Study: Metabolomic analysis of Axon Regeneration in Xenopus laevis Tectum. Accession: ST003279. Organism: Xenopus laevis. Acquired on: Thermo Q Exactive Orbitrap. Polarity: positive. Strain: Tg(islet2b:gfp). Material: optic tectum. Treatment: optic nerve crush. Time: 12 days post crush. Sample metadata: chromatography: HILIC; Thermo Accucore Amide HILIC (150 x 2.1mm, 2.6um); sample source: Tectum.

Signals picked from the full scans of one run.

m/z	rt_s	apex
296.2420	268	1.7e5
278.0661	268	1.7e5
170.1227	268	1.6e5
165.0504	268	1.5e5
246.1691	268	1.4e5
585.3722	268	1.3e5
224.1749	268	1.3e5
199.0005	268	1.3e5
135.0913	268	1.2e5
116.0705	268	1.1e5
212.9852	268	1.1e5
441.3305	268	1.1e5
171.1122	268	1.0e5
358.2056	268	9.4e4
241.0486	269	9.0e5
134.1172	269	4.3e5
134.0808	269	3.7e5
222.0542	269	3.2e5
232.1147	269	2.5e5
200.0223	269	1.9e5
260.0432	269	1.4e5
206.0996	269	1.2e5
336.2730	269	1.1e5
236.1292	269	1.1e5
227.0331	269	1.0e5
565.3593	269	9.2e4
116.1069	270	1.1e6
101.0710	270	3.7e5
84.0811	270	2.0e5
176.0911	270	1.4e5
111.0916	272	1.3e6
166.0857	272	1.2e6
153.0896	272	1.2e6
100.0871	272	1.2e6
79.9901	272	7.4e5
82.0655	272	1.8e5
103.0584	272	1.7e5
90.0916	273	6.5e5
122.0962	273	3.1e5
108.0808	273	9.9e4
208.1172	274	5.7e5
167.1537	275	1.4e5
105.1040	276	8.2e5
124.0754	276	2.2e5
302.1950	276	2.0e5
196.1438	276	1.7e5
79.9901	279	7.7e5
196.2053	279	2.0e5
148.1327	279	1.4e5
323.2237	280	7.2e5
197.0001	280	1.4e5
132.0804	280	9.1e4
82.0484	281	5.0e5
120.0806	281	2.9e5
207.1121	281	2.1e5
124.0966	281	1.9e5
148.1134	282	2.8e5
117.1103	282	2.0e5
83.0562	282	1.9e5
198.1361	282	1.1e5
789.3157	282	1.0e5
243.1825	283	8.8e5
253.2112	283	3.4e5
256.0240	283	9.9e4
105.1135	287	9.2e5
245.1796	287	2.6e5
207.2060	288	9.2e5
84.0577	288	4.8e5
120.1018	288	2.5e5
168.1225	288	2.2e5
244.1859	288	9.1e4
138.1216	290	9.3e5
101.1156	291	1.0e5
87.7035	291	9.6e4
84.0577	293	4.8e5
173.1279	294	2.5e5
144.9817	296	1.1e6
106.0863	297	1.1e6
179.1480	297	4.7e5
273.1662	297	2.2e5
104.0942	297	1.6e5
217.1039	297	9.1e4
88.0760	298	6.8e5
81.9882	298	2.0e5
104.0789	299	3.7e5
104.0848	299	1.1e5
104.0877	301	1.6e5
121.0161	304	9.2e5
103.0867	304	9.8e4
102.0551	305	1.0e6
245.1797	305	1.5e5
210.1330	306	1.5e6
116.1070	306	1.3e6
82.0530	306	1.2e6
166.0858	306	8.4e5
146.9799	306	6.1e5
207.2061	306	5.3e5
137.1184	306	4.8e5
176.1640	306	3.7e5
232.1149	306	3.6e5
323.2239	306	3.5e5
166.1070	306	3.2e5
106.9508	306	2.6e5
265.1109	306	2.5e5
332.3301	306	2.5e5
122.9244	306	2.5e5
125.1072	306	2.3e5
256.2990	306	2.3e5
120.1018	306	1.9e5
304.2989	306	1.9e5
182.0855	306	1.8e5
196.2055	306	1.8e5
112.8957	306	1.7e5
96.9221	306	1.6e5
150.0579	306	1.6e5
496.3381	306	1.5e5
253.2113	306	1.5e5
203.2225	306	1.5e5
494.3225	306	1.4e5
198.0594	306	1.3e5
121.9743	306	1.2e5
233.0778	306	1.2e5
255.1559	306	9.9e4
301.2840	306	9.8e4
199.0007	306	9.7e4
83.0596	307	2.0e5
90.9771	310	3.9e5
102.0552	316	2.8e5
102.1279	321	1.3e6
90.9769	321	8.1e5
144.9818	321	7.8e5
132.1017	321	7.0e5
106.9507	321	2.1e5
215.1249	321	2.1e5
323.2240	321	1.8e5
87.0920	321	1.7e5
265.1110	321	1.5e5
199.9900	321	1.4e5
137.1184	321	1.2e5
106.0394	321	9.6e4
132.0030	322	1.4e6
158.9637	322	1.3e6
113.1074	322	1.1e6
166.1070	322	9.4e5
172.9794	322	8.8e5
118.1226	322	8.6e5
116.1070	322	7.7e5
240.9664	322	7.6e5
210.1331	322	6.7e5
232.1149	322	6.0e5
242.9248	322	4.9e5
146.0185	322	4.3e5
116.0706	322	4.1e5
273.1664	322	4.1e5
182.0856	322	3.8e5
255.1560	322	3.7e5
256.2992	322	3.5e5
332.3302	322	3.4e5
308.9536	322	3.1e5
313.1976	322	3.1e5
304.2990	322	3.0e5
174.9376	322	3.0e5
118.0862	322	2.9e5
176.1641	322	2.8e5
217.1041	322	2.8e5
111.0917	322	2.7e5
203.2226	322	2.5e5
135.0026	322	2.5e5
256.9403	322	2.5e5
294.9381	322	2.4e5
202.1796	322	2.4e5
216.9222	322	2.4e5
121.9743	322	2.3e5
196.2055	322	2.2e5
298.3096	322	2.1e5
122.0811	322	2.0e5
207.2063	322	2.0e5
125.1072	322	1.7e5
376.9409	322	1.7e5
150.0580	322	1.6e5
188.9532	322	1.6e5
130.1588	322	1.4e5
166.0859	322	1.4e5
254.9820	322	1.4e5
318.2913	322	1.3e5
322.9692	322	1.3e5
165.0131	322	1.3e5
310.9119	322	1.3e5
186.9949	322	1.2e5
120.1019	322	1.2e5
182.1899	322	1.2e5
176.0654	322	1.2e5
232.8960	322	1.1e5
126.1024	322	1.1e5
324.9276	322	1.1e5
80.9483	322	1.0e5
230.9377	322	1.0e5
392.9147	322	1.0e5
158.1536	322	1.0e5
300.3252	322	9.8e4
196.1440	322	9.6e4
261.1302	322	9.1e4
90.9771	326	1.5e6
158.9638	326	8.8e5
104.1044	326	3.2e5
104.1024	326	2.3e5
104.0786	326	2.3e5
104.1033	326	2.2e5
104.1120	326	1.4e5
104.1109	326	1.4e5
104.1136	326	1.4e5
80.9484	326	1.3e5
104.1008	326	1.1e5
104.0999	326	1.1e5
104.1126	326	1.1e5
104.1259	326	1.1e5
104.1015	326	1.1e5
135.0027	326	1.1e5
104.1187	326	1.0e5
104.1147	326	9.7e4
104.1057	328	1.4e6
104.1054	328	1.1e6
158.9638	328	7.1e5
113.1075	328	6.0e5
106.1114	328	3.9e5
116.1071	328	3.5e5
104.1355	328	3.3e5
118.1227	328	3.1e5
273.1665	328	2.4e5
104.0954	328	2.1e5
104.0787	328	2.1e5
102.0917	328	2.1e5
111.0918	328	2.0e5
104.1176	328	1.8e5
104.1039	328	1.7e5
203.2227	328	1.7e5
313.1977	328	1.7e5
256.2993	328	1.6e5
332.3303	328	1.5e5
304.2992	328	1.5e5
97.0764	328	1.3e5
298.3098	328	1.2e5
176.1643	328	1.1e5
79.9902	332	8.4e5
83.0608	332	7.3e5
90.9769	332	2.6e5
104.1094	335	9.5e4
105.0424	340	7.3e5
105.0424	342	1.3e6
79.9901	342	2.8e5
105.0424	345	1.4e6
79.9901	345	3.0e5
74.0969	354	1.5e5
105.0424	361	2.2e5
104.1070	366	4.9e5
104.1071	367	8.9e5
104.1071	368	5.7e5
104.1071	380	5.8e5
284.3301	383	3.3e5
74.0969	383	3.0e5
83.0608	383	1.7e5
102.0915	383	1.7e5
86.0968	383	9.8e4
104.1070	385	1.1e6
105.0424	385	3.5e5
105.1104	391	1.8e5
79.9901	391	1.4e5
102.0915	391	1.1e5
284.3300	396	1.8e5
74.0969	404	1.4e5
104.1070	410	4.9e5
79.9901	415	1.4e5
83.0608	415	1.1e5
284.3301	416	3.4e5
284.3301	423	3.6e5
74.0969	423	1.3e5
104.1070	424	1.2e6
105.1104	424	1.5e5
102.0915	424	1.1e5
79.9901	425	1.2e5
83.0608	425	1.1e5
284.3301	430	3.4e5
104.1071	435	3.4e5
105.0424	435	9.8e4
74.0969	440	1.2e5
284.3300	440	1.0e5
74.0969	445	2.2e5
79.9901	445	1.1e5
83.0608	445	1.0e5
104.1070	447	5.3e5
284.3300	448	3.7e5
102.0915	448	1.7e5
105.1104	448	1.4e5
105.1104	452	2.2e5
79.9901	452	1.5e5
83.0607	452	1.2e5
105.0424	454	6.0e5
79.9901	457	1.1e5
284.3301	458	2.8e5
104.1071	464	3.3e5
104.1071	466	4.3e5
104.1070	467	9.1e5
105.1105	468	1.7e5
102.0915	468	1.2e5
79.9902	468	1.1e5
83.0608	468	1.1e5
105.0424	473	2.5e5
74.0969	474	1.5e5
102.0915	474	9.7e4
104.1071	478	7.9e5
284.3302	478	3.1e5
105.0424	485	1.2e5
284.3301	496	1.4e5
105.0424	497	3.0e5
105.0424	500	5.6e5
74.0969	503	1.7e5
104.1070	505	5.1e5
104.1071	509	1.4e6
102.0915	509	1.5e5
284.3301	509	1.4e5
105.0424	517	4.7e5
74.0969	517	1.9e5
284.3302	517	1.5e5
104.1071	522	9.6e5
104.1071	524	1.3e6
74.0969	525	2.9e5
102.0915	525	1.9e5
284.3302	525	1.5e5
83.0608	525	1.3e5
105.1105	525	1.3e5
113.1073	525	1.1e5
74.0969	530	2.2e5
74.0969	535	2.4e5
79.9901	535	1.2e5
105.1105	535	1.1e5
83.0608	535	1.1e5
284.3302	536	2.8e5
113.1073	536	1.4e5
105.0424	542	8.5e5
102.0915	542	2.6e5
83.0608	542	1.4e5
79.9901	542	1.4e5
102.0915	547	1.9e5
79.9901	547	1.2e5
105.1105	547	9.1e4
284.3301	559	1.0e5
284.3301	567	1.4e5
74.0969	570	1.5e5
102.0915	570	1.1e5
104.1071	571	1.9e5
104.1070	584	3.8e5
105.0424	584	1.3e5
74.0969	585	3.5e5
102.0915	585	2.9e5
83.0608	585	2.4e5
79.9901	585	1.9e5
284.3301	585	1.7e5
113.1073	585	1.5e5
105.1104	585	1.4e5
208.0387	585	1.1e5
227.0331	585	9.7e4
104.1071	589	2.9e5
105.0424	594	1.8e5
104.1070	603	1.7e5
74.0969	605	1.3e5
105.0424	607	1.2e5
208.0387	648	1.2e5
105.0424	649	2.6e5
284.3302	649	1.2e5
74.0969	649	1.0e5
113.1073	665	1.4e5
79.9901	665	1.0e5
102.0915	675	3.0e5
83.0608	675	1.8e5
113.1073	675	1.5e5
79.9901	675	1.3e5
284.3302	675	1.1e5
74.0969	685	4.2e5
102.0915	685	3.6e5
83.0608	685	2.2e5
113.1073	685	2.1e5
79.9902	685	1.2e5
284.3302	685	1.1e5
74.0969	690	5.7e5
113.1073	690	2.6e5
83.0608	690	2.1e5
79.9902	690	1.1e5
105.0424	699	1.1e6
102.0915	699	4.3e5
113.1073	699	2.4e5
83.0608	699	2.1e5
79.9901	699	1.8e5
74.0969	701	6.0e5
284.3301	703	2.3e5
144.9817	703	1.1e5
105.0424	704	3.7e5
102.0915	704	2.3e5
273.1662	704	1.6e5
313.1973	704	1.2e5
113.1073	709	3.7e5
